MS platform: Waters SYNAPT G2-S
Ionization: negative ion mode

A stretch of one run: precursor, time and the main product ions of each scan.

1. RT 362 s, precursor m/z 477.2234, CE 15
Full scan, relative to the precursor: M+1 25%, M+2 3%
mass         Intensity
=========================
85.0291      78
86.0314      50
113.0237     66
177.0542     50
191.1440     54
203.0651     100
245.1528     63
257.1510     67
261.0732     52
265.1548     48
284.0136     50
301.1709     72
301.1919     91
318.1329     69
327.1163     48
360.1342     57
413.1835     69
413.1912     92
430.1542     63
431.1352     48
435.2273     52
460.2019     61

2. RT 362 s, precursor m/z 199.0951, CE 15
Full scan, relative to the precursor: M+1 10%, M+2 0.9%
mass         Intensity
=========================
71.0482      13
97.0631      15
97.0664      57
99.0093      13
123.0787     15
139.1120     100

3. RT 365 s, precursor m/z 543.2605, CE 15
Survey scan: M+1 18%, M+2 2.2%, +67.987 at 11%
mass         Intensity
=========================
113.0258     15
123.9573     7
149.0630     8
199.0719     9
263.0021     8
271.8948     5
276.1341     6
295.0544     7
299.1226     29
357.1302     6
367.0771     7
386.1785     11
389.0496     6
389.1696     9
407.1839     6
407.3281     9
408.1866     6
426.1897     5
475.1493     100
476.1497     10
526.4091     5
543.2585     48

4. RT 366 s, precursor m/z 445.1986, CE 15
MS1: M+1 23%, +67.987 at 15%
mass         Intensity
=========================
85.0275      9
113.0241     18
142.9651     8
146.0338     5
159.0443     8
169.0625     5
212.0453     5
241.8954     6
244.1838     7
247.1627     6
269.0745     8
269.0843     6
269.1718     44
270.1784     14
271.1713     8
271.1876     45
272.1259     100
273.1277     11
285.2167     5
322.1031     10
370.1629     10
445.2009     12

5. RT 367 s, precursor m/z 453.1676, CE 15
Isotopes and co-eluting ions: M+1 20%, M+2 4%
mass         Intensity
=========================
85.0286      9
87.0096      3
89.0223      3
113.0232     17
117.0187     4
135.0436     6
150.0684     11
163.0741     17
164.0802     4
165.0929     5
175.0228     4
232.1434     14
233.1162     3
233.1513     46
234.1557     8
276.1310     14
276.1564     62
277.1374     20
277.1608     13
387.1955     4
435.1599     4
453.1671     100

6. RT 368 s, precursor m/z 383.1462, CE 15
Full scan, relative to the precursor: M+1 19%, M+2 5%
mass         Intensity
=========================
75.0093      3
79.9582      3
96.9601      34
97.0284      2
97.0656      3
113.0239     9
123.0823     3
134.0765     2
149.1902     4
163.1487     2
205.1560     2
220.0624     3
233.0045     2
237.0915     2
244.8756     3
291.1644     3
296.0190     2
319.1215     2
342.9307     2
365.1755     2
368.1156     2
383.1454     100

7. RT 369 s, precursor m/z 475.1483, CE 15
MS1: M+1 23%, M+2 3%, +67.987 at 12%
mass         Intensity
=========================
113.0246     11
123.0168     6
134.0378     5
151.8679     8
165.1263     7
211.1335     5
237.0538     7
244.0655     5
256.0863     8
276.1606     5
279.0552     5
299.0869     5
299.1224     14
299.1496     6
300.0864     5
321.0988     8
324.0828     5
352.9511     7
407.1824     6
411.1941     100
417.1421     6
475.1487     30

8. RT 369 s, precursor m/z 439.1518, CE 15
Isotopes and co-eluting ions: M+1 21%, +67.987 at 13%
mass         Intensity
=========================
85.0286      22
86.0333      9
87.0065      11
113.0240     27
139.0355     8
149.0583     11
150.0608     5
150.0687     10
151.0738     7
162.0670     9
163.0257     6
175.0244     7
193.0337     11
205.1571     6
207.1415     7
219.1369     100
220.1399     14
263.1219     26
263.1295     13
264.1290     10
266.0781     10
267.1559     8

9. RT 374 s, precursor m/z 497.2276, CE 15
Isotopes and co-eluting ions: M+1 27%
mass         Intensity
=========================
95.0128      9
103.0042     9
113.0221     9
149.0617     7
157.0541     9
203.0561     21
222.8583     9
229.8057     7
319.1867     6
320.1880     11
321.2029     100
322.2096     15
323.1298     9
324.1255     8
331.0773     8
336.2211     8
343.7744     6
353.9702     11
367.0993     6
426.0883     11
453.1525     11
497.2270     51

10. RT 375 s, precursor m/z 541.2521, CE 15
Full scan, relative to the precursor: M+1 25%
mass         Intensity
=========================
85.0288      1
113.0237     1
193.0335     1
275.1982     2
335.2179     2
365.2262     1
366.1864     1
541.2523     100

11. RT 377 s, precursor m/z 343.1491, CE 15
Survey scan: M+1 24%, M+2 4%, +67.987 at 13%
mass         Intensity
=========================
133.0696     21
135.0457     34
149.0601     35
162.1056     38
165.0471     23
165.1286     24
183.0141     25
188.9858     29
209.1548     21
219.1754     40
226.0629     21
239.0228     25
248.1084     23
261.1094     27
267.1122     26
269.2782     21
270.0500     20
271.0604     23
273.1803     23
285.1794     27
317.1706     100
343.1506     32

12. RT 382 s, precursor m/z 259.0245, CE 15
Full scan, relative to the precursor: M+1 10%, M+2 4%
mass         Intensity
=========================
92.0252      82
93.0288      10
99.9243      17
121.0263     16
125.0221     13
127.1118     10
134.0658     28
135.0407     14
146.9357     15
149.9052     12
159.0444     10
163.0758     26
179.0694     100
180.0691     63
200.1266     12
203.0655     21
212.0355     10
214.1479     18
217.0851     14
220.1427     17
241.8421     13
244.0540     10

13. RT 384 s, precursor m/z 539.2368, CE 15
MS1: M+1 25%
mass         Intensity
=========================
85.0284      1
113.0232     2
247.1669     2
305.2067     1
333.2003     6
334.2041     1
345.2019     1
479.2196     1
539.2369     100

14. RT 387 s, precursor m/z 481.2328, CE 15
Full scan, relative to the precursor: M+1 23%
mass         Intensity
=========================
75.0082      1
85.0290      2
113.0238     2
157.0117     1
303.1913     1
305.2076     1
347.2162     1
359.2149     1
363.2104     1
421.2128     1
463.2227     2
464.2236     1
481.2330     100

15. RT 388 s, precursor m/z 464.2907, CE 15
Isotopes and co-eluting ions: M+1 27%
mass         Intensity
=========================
74.0244      2
328.2220     1
400.2766     1
402.2913     2
402.2997     1
418.2843     1
420.3031     2
464.2911     100

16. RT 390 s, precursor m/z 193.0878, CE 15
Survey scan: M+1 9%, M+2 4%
mass         Intensity
=========================
79.9548      39
112.9330     24
123.0428     28
131.8954     27
167.0507     29
181.7903     26
193.0877     100

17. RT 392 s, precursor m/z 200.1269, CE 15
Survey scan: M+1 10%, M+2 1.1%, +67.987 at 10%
mass         Intensity
=========================
50.9196      4
52.8938      4
56.9975      4
74.9736      6
75.9459      10
80.9269      4
104.8684     7
136.8311     4
139.8249     9
149.8786     7
151.8603     7
153.9709     8
157.0183     4
158.1171     100
159.1233     21
174.8067     6
178.1740     8
182.8438     7
185.8644     4
186.1595     7
189.1392     5
195.9981     7

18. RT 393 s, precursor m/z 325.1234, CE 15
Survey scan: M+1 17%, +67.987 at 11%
mass         Intensity
=========================
85.0295      4
134.0737     5
149.0963     100
150.0997     11

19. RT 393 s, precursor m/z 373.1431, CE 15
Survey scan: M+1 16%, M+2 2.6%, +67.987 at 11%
mass         Intensity
=========================
85.0290      9
101.9254     8
102.9895     8
112.0780     9
174.8819     9
197.0611     8
199.1248     13
201.1488     8
203.1385     16
248.2058     10
281.0788     8
283.1859     12
290.2112     12
293.0783     11
297.0912     15
302.2065     13
306.1655     14
308.8259     8
328.1452     11
346.1979     100
346.2105     13
347.2004     8

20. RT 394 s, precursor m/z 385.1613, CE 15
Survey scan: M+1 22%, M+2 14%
mass         Intensity
=========================
117.0173     9
154.9975     8
174.0136     7
213.0917     8
225.8647     8
226.8658     9
233.1550     14
235.1994     8
253.1398     15
256.1057     8
259.0282     9
271.0534     9
275.2003     6
286.8347     10
302.1321     9
317.1723     22
319.1859     100
320.1880     17
339.1776     7
341.1315     19
341.1544     7
385.1626     85

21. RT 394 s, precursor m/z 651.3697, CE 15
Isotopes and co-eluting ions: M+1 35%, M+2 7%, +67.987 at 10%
mass         Intensity
=========================
89.0237      14
146.0669     12
175.0231     21
210.0602     28
218.8767     12
274.9436     14
275.1219     14
276.0395     12
283.0166     16
299.1199     12
299.1274     19
303.1071     20
327.8783     28
363.1997     11
383.1498     12
405.1111     36
405.2579     16
431.2752     13
473.2043     12
566.9435     24
608.7299     12
651.3747     100

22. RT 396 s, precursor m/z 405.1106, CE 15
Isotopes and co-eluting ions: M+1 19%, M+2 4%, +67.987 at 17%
mass         Intensity
=========================
71.0129      4
72.9939      3
85.0293      11
101.0231     3
113.0229     18
115.0035     7
169.0644     70
170.0716     100
171.0756     22
185.0940     5
229.1803     3
347.1661     4

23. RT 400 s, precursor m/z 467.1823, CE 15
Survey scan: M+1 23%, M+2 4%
mass         Intensity
=========================
71.0129      3
85.0288      17
87.0098      4
113.0229     25
115.0018     4
122.0362     14
135.0448     12
175.0246     8
177.8247     3
247.1678     42
248.1718     5
273.1421     4
290.1463     27
291.1553     100
292.1588     34
348.7209     3
358.1040     4
405.1836     13
423.2309     9
435.0558     3
467.1812     94

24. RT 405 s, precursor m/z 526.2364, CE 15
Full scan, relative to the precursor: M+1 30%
mass         Intensity
=========================
74.0243      4
85.0298      3
96.9591      4
319.2217     4
446.2816     100
447.2845     25
448.2892     8
481.2318     4
509.2623     3
526.2363     100

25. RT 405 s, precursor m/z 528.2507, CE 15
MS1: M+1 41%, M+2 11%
mass         Intensity
=========================
96.9594      24
113.0232     30
129.0186     14
143.1070     15
175.0243     25
193.0338     20
394.2656     11
430.2899     12
447.2852     76
448.2903     36
448.2991     16
448.9950     12
453.9158     14
462.2758     39
463.2732     13
469.2340     13
481.2404     23
485.2621     14
500.7538     16
509.2667     11
510.9652     20
528.2563     100

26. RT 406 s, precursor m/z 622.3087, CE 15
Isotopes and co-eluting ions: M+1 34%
mass         Intensity
=========================
113.0257     100
197.0016     54
213.0122     85
321.1333     46
332.0245     46
365.2420     46
389.1348     62
401.8953     43
427.2811     67
431.3084     50
445.2311     44
448.2545     49
448.2981     48
448.3062     67
477.2129     53
532.8452     43
541.1809     42
558.0263     44
561.2416     49
571.6875     46
575.9010     44
605.3279     47

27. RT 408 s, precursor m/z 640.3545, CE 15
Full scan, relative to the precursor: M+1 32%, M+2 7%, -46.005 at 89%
mass         Intensity
=========================
391.2782     29
392.2809     8
594.3507     100
595.3541     37
596.3561     7

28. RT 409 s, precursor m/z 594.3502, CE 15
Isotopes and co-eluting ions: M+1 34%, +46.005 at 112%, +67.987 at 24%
mass         Intensity
=========================
174.9529     4
193.1241     4
202.0697     3
249.1152     3
261.1390     3
294.0339     3
390.0692     4
390.2686     8
391.2771     52
392.2789     11
392.2882     3
419.2278     4
420.1791     3
467.1427     3
502.1151     3
514.1857     3
547.2380     5
549.1847     4
550.2023     4
551.2093     3
552.3320     6
594.3489     100

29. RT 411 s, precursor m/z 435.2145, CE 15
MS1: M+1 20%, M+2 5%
mass         Intensity
=========================
71.0135      7
72.9936      6
73.0299      7
101.0241     5
107.0497     5
113.0221     7
151.1151     4
178.0269     8
185.1981     5
213.1808     8
241.1791     6
245.1501     4
259.1836     8
259.1908     8
260.1909     8
261.1420     6
263.1587     6
389.2474     6
389.2577     7
389.2679     4
391.2269     6
435.2157     100

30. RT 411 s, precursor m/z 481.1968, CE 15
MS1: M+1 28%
mass         Intensity
=========================
85.0292      22
95.0507      7
113.0245     29
114.0287     12
116.0097     6
117.0229     9
136.0513     13
149.0592     7
204.1113     6
233.0718     8
261.1841     8
304.1696     8
305.0913     7
305.1715     90
306.1776     22
309.2045     8
413.2086     10
416.2123     7
419.1982     7
439.2081     10
454.2741     7
481.1958     100

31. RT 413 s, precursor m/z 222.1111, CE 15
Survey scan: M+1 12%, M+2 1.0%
mass         Intensity
=========================
80.9605      42
81.0750      26
119.9584     100
121.0989     70
132.1318     21
138.9343     51
142.9282     26
167.1355     45
178.1199     25
211.0340     49
222.1100     45

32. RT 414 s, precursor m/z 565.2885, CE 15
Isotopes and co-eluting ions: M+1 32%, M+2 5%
mass         Intensity
=========================
75.0079      3
85.0286      8
95.0135      3
113.0238     9
331.1773     3
357.2148     2
373.2697     4
389.2638     4
391.2775     75
392.2798     11
401.2623     3
433.2864     5
447.2657     6
505.3068     50
506.3081     10
523.3157     3
549.2925     10
550.2975     3
565.2891     100

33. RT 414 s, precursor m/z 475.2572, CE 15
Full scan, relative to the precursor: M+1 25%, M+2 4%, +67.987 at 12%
mass         Intensity
=========================
85.0291      5
114.9430     5
142.9445     15
158.9343     5
184.9532     9
186.9312     8
188.9455     6
229.9452     7
230.9605     4
240.0804     5
301.1761     9
315.0117     7
319.1858     7
331.1729     7
386.0997     8
387.1038     100
388.1026     18
407.2748     19
408.2761     9
411.1970     6
431.0934     44
475.2602     5

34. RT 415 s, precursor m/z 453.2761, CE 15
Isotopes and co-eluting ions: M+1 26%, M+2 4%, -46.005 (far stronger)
mass         Intensity
=========================
85.0298      4
271.2025     11
279.1527     8
346.2753     3
407.2730     100
408.2752     34
409.2815     5

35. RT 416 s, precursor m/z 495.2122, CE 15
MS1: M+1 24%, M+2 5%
mass         Intensity
=========================
85.0299      12
113.0234     22
124.0062     5
150.0667     19
163.0757     27
165.0540     8
175.0243     8
189.9692     12
190.9747     5
191.9692     5
275.0261     6
275.1910     5
275.1982     10
303.0044     5
318.1764     16
319.1851     59
320.1880     20
321.1646     5
321.1892     5
321.1959     7
433.2114     5
495.2103     100

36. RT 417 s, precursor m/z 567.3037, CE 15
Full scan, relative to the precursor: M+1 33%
mass         Intensity
=========================
85.0294      1
113.0230     3
157.0112     1
175.0222     1
189.9714     3
275.0187     1
293.1319     1
345.2737     1
391.2774     15
392.2411     1
392.2814     4
433.2839     1
434.2909     1
505.3058     7
505.3293     1
506.3077     2
507.3064     1
523.3195     1
549.2912     1
567.3041     100

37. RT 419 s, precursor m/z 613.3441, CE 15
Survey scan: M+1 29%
mass         Intensity
=========================
85.0290      5
188.9479     5
224.8789     4
348.8716     6
354.9502     4
356.1860     6
368.2557     4
379.2021     4
431.2624     4
463.2217     4
472.1132     4
483.7436     4
546.3312     4
566.2878     5
566.2980     5
567.2974     10
567.3078     20
568.3065     11
569.1860     5
573.2163     4
610.0122     4
613.3419     100

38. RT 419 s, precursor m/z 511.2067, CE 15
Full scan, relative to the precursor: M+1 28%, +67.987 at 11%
mass         Intensity
=========================
85.0293      76
113.0234     75
493.2718     100

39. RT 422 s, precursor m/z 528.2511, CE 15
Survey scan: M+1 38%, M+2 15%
mass         Intensity
=========================
404.3065     4
448.2973     100
449.3004     33
450.3042     6
528.2521     71

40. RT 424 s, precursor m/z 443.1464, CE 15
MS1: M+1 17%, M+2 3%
mass         Intensity
=========================
85.0292      4
113.0237     7
179.1424     32
180.1452     4
193.0324     4
223.1309     100
224.1345     15
267.1197     49
268.1230     8

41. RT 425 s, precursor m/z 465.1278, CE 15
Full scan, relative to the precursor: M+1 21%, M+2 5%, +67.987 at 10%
mass         Intensity
=========================
150.1009     3
173.0931     31
191.1019     4
223.1328     5
245.1126     100
246.1163     16
289.1004     63
290.1004     4
290.1063     12
465.1280     25

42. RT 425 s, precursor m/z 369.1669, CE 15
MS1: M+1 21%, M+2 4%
mass         Intensity
=========================
72.9947      1
96.9593      13
113.0205     1
113.0240     3
113.1091     1
117.0172     1
146.9369     1
149.1307     2
161.0138     1
165.1294     1
193.0350     1
193.1207     7
194.1257     1
238.1456     1
239.1616     1
260.2624     1
271.9179     1
285.1132     1
302.3394     1
325.1946     3
325.2250     1
369.1671     100

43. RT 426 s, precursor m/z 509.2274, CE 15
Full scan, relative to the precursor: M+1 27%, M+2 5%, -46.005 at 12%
mass         Intensity
=========================
85.0291      4
333.2013     15
465.2393     100
466.2406     25
509.2274     5

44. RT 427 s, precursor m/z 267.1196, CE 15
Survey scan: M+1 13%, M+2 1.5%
mass         Intensity
=========================
148.8985     22
155.0802     90
157.0662     35
157.9003     28
158.8523     36
179.1399     100
201.8835     23
206.0807     64
206.8680     26
207.1364     46
223.1333     23

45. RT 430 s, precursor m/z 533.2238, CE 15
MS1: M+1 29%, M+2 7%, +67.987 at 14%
mass         Intensity
=========================
113.0243     4
465.2385     100
466.2411     29
467.2453     8
533.2230     12

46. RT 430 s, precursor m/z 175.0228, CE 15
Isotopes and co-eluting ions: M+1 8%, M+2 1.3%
mass         Intensity
=========================
86.0824      100
100.9343     100
118.9631     73
130.9651     68
159.2048     86

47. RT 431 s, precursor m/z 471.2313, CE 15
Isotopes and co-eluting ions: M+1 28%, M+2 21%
mass         Intensity
=========================
96.9592      13
374.2692     1
384.1983     1
395.4624     1
405.2563     4
427.2406     1
471.2314     100

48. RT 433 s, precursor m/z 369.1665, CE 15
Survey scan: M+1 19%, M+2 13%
mass         Intensity
=========================
79.9546      1
96.9593      17
227.1164     1
259.1018     1
304.0674     1
369.1670     100

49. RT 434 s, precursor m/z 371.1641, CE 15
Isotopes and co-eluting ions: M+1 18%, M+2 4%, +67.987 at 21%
mass         Intensity
=========================
96.9583      83
104.0326     27
113.0255     31
132.0066     23
185.1540     23
195.1352     100
198.0261     46
205.1194     31
209.1499     28
221.1430     27
224.1135     30
242.1562     27
247.1309     32
301.1381     59
314.0461     44
324.1396     24
325.2292     34
327.1787     41
328.1875     39
354.8426     31
368.3130     38
371.1650     78

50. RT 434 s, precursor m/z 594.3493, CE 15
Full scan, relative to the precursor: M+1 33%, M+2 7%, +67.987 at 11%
mass         Intensity
=========================
86.9376      12
89.0218      8
108.0440     7
170.9415     8
193.0312     9
261.8502     10
329.2088     10
391.2779     29
420.2686     8
433.7300     7
439.8754     12
443.1919     8
444.2048     8
486.1869     10
502.2037     15
503.2129     23
504.2185     62
505.2144     18
514.2867     13
526.2958     11
552.7397     18
594.3508     100

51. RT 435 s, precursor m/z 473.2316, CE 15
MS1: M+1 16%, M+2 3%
mass         Intensity
=========================
96.9595      37
113.0244     20
149.0579     17
168.9796     17
172.8853     9
176.0254     26
187.0043     28
189.8675     10
193.0321     19
203.8971     12
229.2780     10
297.8844     20
321.0979     22
338.2155     13
339.1934     17
345.2443     20
369.1707     11
386.2956     10
430.2806     10
438.1742     15
449.7651     11
473.2355     100

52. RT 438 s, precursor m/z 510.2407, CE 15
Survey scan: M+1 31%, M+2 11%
mass         Intensity
=========================
96.9594      7
223.0921     4
402.2937     6
430.2793     3
430.2971     3
446.2816     100
465.2381     7
510.2422     32

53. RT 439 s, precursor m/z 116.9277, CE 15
mass         Intensity
=========================
99.9266      100
116.9262     42

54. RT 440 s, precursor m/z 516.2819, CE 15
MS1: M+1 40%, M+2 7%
mass         Intensity
=========================
145.0637     3
339.2457     3
343.2795     3
446.2826     9
447.2850     100
448.2889     37
449.2936     6
468.0319     6

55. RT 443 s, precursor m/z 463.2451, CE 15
mass         Intensity
=========================
75.0077      50
84.0212      77
85.0292      41
99.0079      50
113.0244     96
145.9415     64
150.9125     65
155.8600     50
157.0193     65
199.0954     47
219.1358     69
257.0220     54
259.1234     45
275.1287     50
289.1770     54
347.2167     100
368.1349     47
383.4112     41
395.2012     43
405.2180     50
446.2087     43
447.2350     63

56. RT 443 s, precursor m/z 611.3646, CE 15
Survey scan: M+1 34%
mass         Intensity
=========================
89.0240      19
100.9327     16
128.9491     15
203.1069     17
205.0977     23
219.1386     15
244.8899     16
285.2795     48
325.1768     15
348.9448     19
367.8037     14
381.1528     13
385.1031     14
430.1789     12
523.1762     35
528.3046     13
529.2554     21
533.6193     25
566.4609     12
567.1465     15
569.1166     16
611.3659     100

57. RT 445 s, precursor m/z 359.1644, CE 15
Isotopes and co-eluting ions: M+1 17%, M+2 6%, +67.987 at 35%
mass         Intensity
=========================
86.0318      26
99.0086      22
113.0242     48
115.9176     29
146.0489     16
163.0250     37
170.0730     19
183.1359     100
183.1407     35
184.1401     42
185.1492     22
186.1488     23
200.9133     24
201.8906     16
209.0760     20
290.0569     17
293.1704     17
295.1684     13
300.1581     29
313.1414     15
317.2035     16
317.2250     70

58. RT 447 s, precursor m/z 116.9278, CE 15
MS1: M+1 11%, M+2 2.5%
mass         Intensity
=========================
99.9245      93
100.9239     84
116.9275     100

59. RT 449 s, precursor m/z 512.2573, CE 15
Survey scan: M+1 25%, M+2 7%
mass         Intensity
=========================
388.3145     7
432.3028     100
433.3062     30
434.3092     4
512.2573     89

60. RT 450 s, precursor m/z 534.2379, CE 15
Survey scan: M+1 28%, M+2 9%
mass         Intensity
=========================
96.9595      7
98.9571      1
118.9405     1
131.0682     1
138.9490     1
174.8644     1
221.1159     1
313.1408     1
396.2833     1
437.2270     2
439.2321     1
440.2481     1
445.2371     1
465.2403     3
466.0683     1
466.2392     2
468.1234     1
468.2628     1
534.2380     100

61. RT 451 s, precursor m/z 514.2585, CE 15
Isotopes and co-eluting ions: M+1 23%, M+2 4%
mass         Intensity
=========================
74.0238      3
389.3180     10
432.3031     39
433.3061     100
434.3085     28
435.3131     4
514.2579     64

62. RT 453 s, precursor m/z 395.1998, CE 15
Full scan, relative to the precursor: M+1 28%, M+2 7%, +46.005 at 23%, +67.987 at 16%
mass         Intensity
=========================
75.0077      7
80.0279      8
85.0294      14
96.9585      8
98.0907      6
113.0245     6
115.1235     8
148.9380     5
174.9541     6
179.1562     7
209.8274     7
228.8712     8
237.9944     5
242.2368     5
249.1428     7
263.0313     6
279.1572     6
300.0924     6
327.0962     6
348.3705     6
386.9395     6
395.2009     100

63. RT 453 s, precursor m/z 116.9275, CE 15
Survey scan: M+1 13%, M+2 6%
mass         Intensity
=========================
79.9455      15
99.9248      100
100.9542     33
101.9212     12
116.9286     13
